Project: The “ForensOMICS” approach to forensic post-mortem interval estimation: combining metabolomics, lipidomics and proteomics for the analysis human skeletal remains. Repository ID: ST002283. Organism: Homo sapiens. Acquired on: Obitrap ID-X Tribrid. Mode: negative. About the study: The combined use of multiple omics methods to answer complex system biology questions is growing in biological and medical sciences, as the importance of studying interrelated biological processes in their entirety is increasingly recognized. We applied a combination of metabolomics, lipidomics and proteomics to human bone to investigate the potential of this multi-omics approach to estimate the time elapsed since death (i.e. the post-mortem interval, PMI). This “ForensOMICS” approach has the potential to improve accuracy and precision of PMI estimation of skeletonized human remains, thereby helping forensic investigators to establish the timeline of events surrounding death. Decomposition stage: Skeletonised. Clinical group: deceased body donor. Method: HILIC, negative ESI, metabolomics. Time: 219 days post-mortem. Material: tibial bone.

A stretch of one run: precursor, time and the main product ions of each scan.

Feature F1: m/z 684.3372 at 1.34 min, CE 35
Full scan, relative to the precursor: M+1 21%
112.985;1.00 122.138;0.57 366.951;0.39 292.937;0.36 299.871;0.35 379.801;0.34 176.192;0.33 281.115;0.33 95.896;0.32 322.793;0.32 327.163;0.31 372.376;0.31 155.038;0.30

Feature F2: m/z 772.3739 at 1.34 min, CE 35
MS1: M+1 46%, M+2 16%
158.974;1.00 462.283;0.45 573.280;0.43 100.933;0.42 565.286;0.40 722.780;0.38 205.923;0.37 171.963;0.35 115.920;0.28 171.151;0.28 104.911;0.25 126.131;0.23 106.080;0.18

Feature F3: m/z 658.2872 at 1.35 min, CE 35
480.295;1.00 612.392;0.62 375.238;0.23 462.284;0.16 158.975;0.12 100.933;0.08 115.920;0.05 456.923;0.05 583.120;0.05 191.975;0.05 333.667;0.05

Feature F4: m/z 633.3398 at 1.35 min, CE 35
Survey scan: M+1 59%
432.131;1.00 297.166;0.97 114.018;0.96 82.081;0.87

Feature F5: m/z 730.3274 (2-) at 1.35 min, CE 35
173.401;1.00 173.411;0.86 684.431;0.52 462.284;0.31 158.975;0.29 552.333;0.29 989.988;0.20 594.378;0.19 719.007;0.17 524.295;0.17 690.634;0.17 1121.099;0.16 504.589;0.15 394.668;0.15 286.443;0.15 247.617;0.15 259.489;0.14 265.112;0.14

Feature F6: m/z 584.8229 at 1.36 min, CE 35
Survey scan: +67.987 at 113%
244.887;1.00 312.874;0.53 380.863;0.46 363.310;0.36 88.926;0.36 158.108;0.33 152.020;0.31 126.873;0.31 99.040;0.31 288.035;0.31 74.895;0.30 125.001;0.29

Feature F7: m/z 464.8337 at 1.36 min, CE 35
260.872;1.00 328.860;0.42 277.772;0.20 260.968;0.19 234.193;0.18 168.933;0.15

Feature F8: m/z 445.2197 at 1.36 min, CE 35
112.985;1.00 68.995;0.34 104.953;0.06 299.968;0.05 106.135;0.04 66.970;0.04 281.346;0.04 283.138;0.04

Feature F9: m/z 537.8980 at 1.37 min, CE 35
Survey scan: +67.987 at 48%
173.407;1.00 129.975;0.43 175.594;0.17 104.796;0.15 142.715;0.15 452.164;0.14 122.215;0.14

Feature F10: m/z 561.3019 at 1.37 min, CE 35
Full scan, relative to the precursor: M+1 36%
112.985;1.00 193.185;0.59 120.041;0.52 455.797;0.50 474.339;0.46 108.147;0.46 240.792;0.45 394.324;0.45 452.979;0.43 153.177;0.41 180.169;0.41 267.258;0.40

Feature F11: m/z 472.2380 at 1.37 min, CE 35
365.785;1.00 169.079;0.92 123.072;0.89 119.963;0.86 118.976;0.84

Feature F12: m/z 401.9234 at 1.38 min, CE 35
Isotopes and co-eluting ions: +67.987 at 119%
129.975;1.00 180.978;0.40 120.058;0.38 313.336;0.38 187.237;0.38 116.991;0.35

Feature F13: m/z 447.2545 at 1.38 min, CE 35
174.955;1.00 242.943;0.36 112.985;0.33 146.960;0.28 68.995;0.24 185.890;0.12 269.033;0.11 330.083;0.11 90.120;0.11 262.180;0.09

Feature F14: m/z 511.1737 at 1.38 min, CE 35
102.956;1.00 333.072;0.96 465.168;0.90 238.931;0.37 180.808;0.26 509.126;0.26 497.489;0.25 112.985;0.24 316.225;0.24 99.128;0.21 475.835;0.21 310.661;0.21 94.127;0.20

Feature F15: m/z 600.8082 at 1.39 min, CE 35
260.872;1.00 328.858;0.57 396.847;0.51 392.434;0.40 236.121;0.37 119.133;0.33 92.106;0.29 80.043;0.28 110.085;0.28

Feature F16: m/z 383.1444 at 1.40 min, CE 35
345.951;1.00 319.146;0.97 345.764;0.82 211.989;0.79

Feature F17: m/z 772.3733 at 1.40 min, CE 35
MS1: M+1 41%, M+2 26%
100.933;1.00 158.975;0.98 381.983;0.67 175.907;0.51 159.802;0.50 162.186;0.46 118.029;0.43

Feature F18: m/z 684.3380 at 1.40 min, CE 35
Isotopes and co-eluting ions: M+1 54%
112.985;1.00 511.227;0.35 214.784;0.30 261.083;0.29 349.761;0.26 443.232;0.25 118.147;0.25 221.154;0.24 111.135;0.23

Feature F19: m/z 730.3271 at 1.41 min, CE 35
462.288;1.00 684.435;0.95 100.933;0.87 122.104;0.81 695.923;0.79 594.386;0.72 115.920;0.70 552.338;0.69 663.872;0.67 335.947;0.59 298.705;0.58 321.928;0.57 660.357;0.56 158.975;0.56

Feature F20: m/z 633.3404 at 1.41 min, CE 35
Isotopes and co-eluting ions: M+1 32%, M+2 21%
541.320;1.00 112.105;0.98 271.087;0.96 484.065;0.96 475.088;0.94 462.891;0.94 125.831;0.91 358.987;0.90

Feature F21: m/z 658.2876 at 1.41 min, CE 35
480.296;1.00 612.392;0.70 462.284;0.15 100.933;0.14 375.238;0.13 123.087;0.08 609.419;0.07 240.144;0.07 79.097;0.07 333.227;0.06

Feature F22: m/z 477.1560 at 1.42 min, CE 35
477.157;1.00 223.867;0.21 229.266;0.17 213.748;0.17 310.900;0.16 410.018;0.15 163.869;0.14 118.968;0.14

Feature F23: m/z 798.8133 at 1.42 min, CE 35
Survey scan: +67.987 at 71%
288.282;1.00 460.819;0.98 541.562;0.90 248.313;0.87 608.166;0.83 236.282;0.83 397.092;0.81 316.307;0.79 183.844;0.64 116.005;0.63 92.940;0.41

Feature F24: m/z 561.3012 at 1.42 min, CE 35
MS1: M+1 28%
112.985;1.00 238.082;0.84 458.796;0.81 544.015;0.76 120.060;0.75 238.969;0.74

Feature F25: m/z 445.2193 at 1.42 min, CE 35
112.985;1.00 68.995;0.35 104.953;0.04 88.899;0.04 299.005;0.03 116.920;0.03 266.035;0.03 349.302;0.03 72.904;0.03

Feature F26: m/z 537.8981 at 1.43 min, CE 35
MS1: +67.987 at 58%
173.407;1.00 129.975;0.22 99.584;0.11 94.474;0.10 219.344;0.09 420.309;0.08 183.499;0.08 140.846;0.08

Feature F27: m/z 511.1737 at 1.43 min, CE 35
465.168;1.00 333.072;0.71 102.956;0.55 112.985;0.44 238.930;0.43 306.917;0.31 260.881;0.27 315.061;0.24 195.919;0.23 208.054;0.22 308.230;0.22 158.975;0.21 236.833;0.21 250.120;0.20 117.024;0.20 77.991;0.20 90.858;0.19 216.913;0.19

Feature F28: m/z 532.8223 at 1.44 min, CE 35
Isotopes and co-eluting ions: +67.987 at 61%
260.872;1.00 328.860;0.88 396.846;0.43 146.922;0.39 446.229;0.38 192.928;0.34

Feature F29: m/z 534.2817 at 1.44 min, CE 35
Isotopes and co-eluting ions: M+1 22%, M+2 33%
222.104;1.00 100.061;0.99 136.046;0.97 146.817;0.92 140.141;0.92

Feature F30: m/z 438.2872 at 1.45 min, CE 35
139.007;1.00 181.831;0.74 299.368;0.72 375.002;0.70 394.018;0.66 342.311;0.63 161.158;0.60 144.067;0.57

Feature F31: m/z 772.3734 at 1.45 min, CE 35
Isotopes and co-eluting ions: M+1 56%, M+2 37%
462.285;1.00 100.933;0.71 534.595;0.59 594.380;0.58 729.539;0.58 158.975;0.57 205.775;0.53 421.217;0.52 235.160;0.52 195.931;0.47 133.099;0.39 122.159;0.39 130.921;0.36 107.076;0.33 89.991;0.24

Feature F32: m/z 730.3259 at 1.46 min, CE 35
684.435;1.00 552.339;0.61 100.934;0.55 122.144;0.54 594.381;0.54 462.285;0.51 158.976;0.41 485.004;0.40 150.199;0.34 110.031;0.33 95.008;0.29

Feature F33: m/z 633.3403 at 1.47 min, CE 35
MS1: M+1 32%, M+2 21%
435.251;1.00 530.839;1.00 205.068;0.95 269.781;0.93 308.779;0.93 150.849;0.91 104.913;0.89 124.006;0.88 319.347;0.82 283.033;0.82

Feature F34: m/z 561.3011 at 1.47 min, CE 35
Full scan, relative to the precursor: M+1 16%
444.382;1.00 112.917;0.95 112.985;0.95 544.890;0.93 274.723;0.90 149.029;0.89 121.111;0.85

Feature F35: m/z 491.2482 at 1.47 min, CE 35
158.975;1.00 100.933;0.91 115.920;0.46 331.266;0.13 342.109;0.08 344.776;0.07 310.862;0.07 72.992;0.06

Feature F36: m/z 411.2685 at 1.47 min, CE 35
130.857;1.00 192.176;0.98 391.098;0.94 65.015;0.94 68.942;0.91 87.900;0.90 161.008;0.87 110.077;0.83

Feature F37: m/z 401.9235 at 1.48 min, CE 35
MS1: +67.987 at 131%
129.975;1.00 272.336;0.43 85.958;0.38 389.455;0.33 149.863;0.32 238.013;0.31

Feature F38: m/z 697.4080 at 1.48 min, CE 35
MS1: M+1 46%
480.292;1.00 194.207;0.72 147.887;0.70 159.092;0.68 118.038;0.66 155.079;0.66

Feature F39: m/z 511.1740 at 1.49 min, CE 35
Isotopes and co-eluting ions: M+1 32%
333.071;1.00 465.168;0.95 315.061;0.47 102.956;0.37 238.930;0.35 225.999;0.19 129.888;0.17 143.126;0.17 369.832;0.16 151.166;0.16 203.259;0.14 180.194;0.14 483.853;0.14

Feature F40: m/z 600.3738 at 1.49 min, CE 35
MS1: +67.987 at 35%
88.986;1.00 138.980;0.89 373.835;0.84 246.145;0.83 126.038;0.83 240.173;0.79

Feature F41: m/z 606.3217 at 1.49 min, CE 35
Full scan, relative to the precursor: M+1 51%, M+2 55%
480.297;1.00 100.933;0.84 494.548;0.83 133.939;0.82 366.174;0.81 138.881;0.80 107.851;0.73

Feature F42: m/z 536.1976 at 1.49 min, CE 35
358.095;1.00 490.191;0.48 225.998;0.40 165.158;0.31 216.257;0.30 393.220;0.30 248.967;0.29 149.019;0.29 248.225;0.27 253.105;0.26 87.967;0.26 165.914;0.26

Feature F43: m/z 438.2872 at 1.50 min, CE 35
328.324;1.00 72.007;0.94 192.050;0.92 81.020;0.92 68.918;0.91 194.866;0.87

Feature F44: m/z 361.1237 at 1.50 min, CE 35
61.988;1.00 88.073;0.07 76.935;0.07 194.845;0.06 202.991;0.06 162.160;0.06 76.977;0.06 200.070;0.06 148.186;0.06

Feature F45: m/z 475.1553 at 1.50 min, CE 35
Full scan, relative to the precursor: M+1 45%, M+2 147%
475.155;1.00 186.929;0.27 112.985;0.23 127.103;0.18 91.999;0.18 212.259;0.17 439.410;0.17

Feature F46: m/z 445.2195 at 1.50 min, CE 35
112.985;1.00 68.995;0.38

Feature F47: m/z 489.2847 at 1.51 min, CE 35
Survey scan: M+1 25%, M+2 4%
112.985;1.00 68.995;0.33 141.034;0.04 407.471;0.04 104.097;0.04 172.145;0.03 215.983;0.03 162.876;0.03

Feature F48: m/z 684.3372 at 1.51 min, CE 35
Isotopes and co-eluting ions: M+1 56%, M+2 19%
112.985;1.00 122.133;0.06 660.732;0.05 314.906;0.05 104.017;0.05 99.029;0.05 255.059;0.05 106.947;0.05 83.956;0.04 133.059;0.04

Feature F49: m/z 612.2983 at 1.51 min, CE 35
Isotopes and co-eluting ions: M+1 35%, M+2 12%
112.985;1.00 392.006;0.08 93.937;0.07 152.169;0.07 401.078;0.07

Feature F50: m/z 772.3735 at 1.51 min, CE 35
179.187;1.00 168.000;0.95 220.747;0.94 122.116;0.93 135.058;0.77 102.048;0.63 92.875;0.61

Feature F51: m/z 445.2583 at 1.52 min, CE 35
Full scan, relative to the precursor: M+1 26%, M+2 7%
112.985;1.00 68.995;0.37

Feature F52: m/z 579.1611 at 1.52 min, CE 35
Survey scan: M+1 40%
112.985;1.00 357.268;0.23 442.014;0.22 323.709;0.22 111.940;0.21 122.157;0.21 117.034;0.20 79.982;0.19

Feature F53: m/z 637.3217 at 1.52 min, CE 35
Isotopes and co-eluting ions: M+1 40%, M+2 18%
112.985;1.00 160.017;0.21 247.862;0.20 239.265;0.19 179.854;0.19 328.037;0.18 113.138;0.17

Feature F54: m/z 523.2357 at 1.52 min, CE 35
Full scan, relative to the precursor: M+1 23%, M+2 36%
112.985;1.00 297.739;0.98 278.049;0.85 448.046;0.80

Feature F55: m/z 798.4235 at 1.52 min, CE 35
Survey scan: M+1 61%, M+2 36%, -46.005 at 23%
112.985;1.00 737.793;0.72 771.232;0.65 223.123;0.63 146.965;0.62 279.959;0.56 283.250;0.53 142.973;0.46 144.964;0.43

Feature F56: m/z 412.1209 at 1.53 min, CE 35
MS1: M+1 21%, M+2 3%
112.985;1.00 68.995;0.40 173.406;0.15

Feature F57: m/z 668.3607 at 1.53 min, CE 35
112.985;1.00 558.614;0.53 379.940;0.49 275.942;0.46 386.371;0.45 88.965;0.40 425.501;0.40

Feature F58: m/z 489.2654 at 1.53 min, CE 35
112.985;1.00 68.995;0.26 159.982;0.06 319.772;0.06 93.100;0.05 168.061;0.05 150.185;0.04

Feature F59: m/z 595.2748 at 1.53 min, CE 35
112.985;1.00 146.965;0.76 365.149;0.59 384.441;0.57 212.909;0.54

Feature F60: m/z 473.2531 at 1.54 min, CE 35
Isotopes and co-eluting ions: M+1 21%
112.985;1.00 68.995;0.23 271.238;0.05 210.035;0.04 231.801;0.04 74.965;0.04

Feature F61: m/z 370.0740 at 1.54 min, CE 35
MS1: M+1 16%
112.985;1.00 68.995;0.70 303.317;0.07 260.847;0.06 125.078;0.06

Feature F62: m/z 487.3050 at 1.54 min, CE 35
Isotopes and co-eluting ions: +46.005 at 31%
112.985;1.00 68.995;0.42 146.965;0.30 473.094;0.19 164.041;0.18 227.209;0.18 406.004;0.17 174.953;0.16 173.192;0.16

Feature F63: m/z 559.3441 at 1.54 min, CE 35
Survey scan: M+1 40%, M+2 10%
112.985;1.00 252.975;0.19 178.956;0.16 322.860;0.16 150.173;0.16 89.053;0.16 174.192;0.15 122.159;0.14

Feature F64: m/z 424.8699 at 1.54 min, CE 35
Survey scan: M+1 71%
300.102;1.00 348.291;0.97 154.818;0.96 413.391;0.95 94.919;0.85

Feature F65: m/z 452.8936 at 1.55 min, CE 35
146.965;1.00 197.962;0.40 103.976;0.26 361.060;0.24 173.128;0.23 82.058;0.23 97.128;0.23 109.964;0.23

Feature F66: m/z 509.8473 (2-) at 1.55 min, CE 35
147.308;1.00 173.401;0.95 173.411;0.60 147.318;0.56 339.893;0.47 147.328;0.42 424.870;0.34 287.349;0.31 147.291;0.30 146.965;0.30 147.299;0.28 147.282;0.27 631.937;0.27 201.882;0.27 400.251;0.25 147.372;0.24 160.135;0.24 229.515;0.24

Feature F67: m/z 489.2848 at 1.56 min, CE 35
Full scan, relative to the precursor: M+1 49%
112.985;1.00 68.995;0.26 287.994;0.09 485.018;0.09 120.954;0.08 315.196;0.07 359.075;0.07 151.005;0.07 137.883;0.07 374.904;0.06 131.033;0.06

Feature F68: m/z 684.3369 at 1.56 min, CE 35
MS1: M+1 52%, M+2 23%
112.985;1.00 122.144;0.32 248.169;0.31 329.367;0.28 83.904;0.24 115.997;0.24 105.111;0.24

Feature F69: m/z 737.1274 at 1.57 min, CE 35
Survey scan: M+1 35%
257.044;1.00 497.085;0.67 137.024;0.39 256.186;0.27 377.065;0.26 445.172;0.26 284.738;0.25 379.729;0.24 446.259;0.24 335.016;0.24 180.785;0.23 121.868;0.20 122.130;0.18 122.125;0.17 101.141;0.17 113.141;0.16 108.962;0.15 112.951;0.15

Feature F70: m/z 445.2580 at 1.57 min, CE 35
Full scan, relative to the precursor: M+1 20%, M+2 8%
112.985;1.00 68.995;0.47 121.942;0.06 265.774;0.06 145.932;0.06 74.937;0.06 250.920;0.06 164.834;0.06

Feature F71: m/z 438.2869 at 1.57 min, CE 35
260.872;1.00 144.032;0.51 96.055;0.46 231.811;0.46 76.989;0.44 109.942;0.38

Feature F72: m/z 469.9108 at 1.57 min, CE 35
173.405;1.00 147.314;0.55 147.304;0.32 147.323;0.22 147.296;0.20 147.333;0.19 197.962;0.16 147.341;0.14 113.156;0.13 385.646;0.13 154.973;0.12 80.661;0.12 263.373;0.12 159.416;0.12 75.501;0.12 99.164;0.12 74.693;0.12 179.008;0.12

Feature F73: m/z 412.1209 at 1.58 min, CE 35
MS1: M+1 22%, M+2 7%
112.985;1.00 68.995;0.51 399.673;0.12 131.151;0.09 335.398;0.09 124.854;0.08

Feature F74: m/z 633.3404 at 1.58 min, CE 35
401.983;1.00 490.654;0.90 340.749;0.88 89.106;0.81 99.896;0.79 118.071;0.77 481.752;0.74 236.023;0.74 148.022;0.73
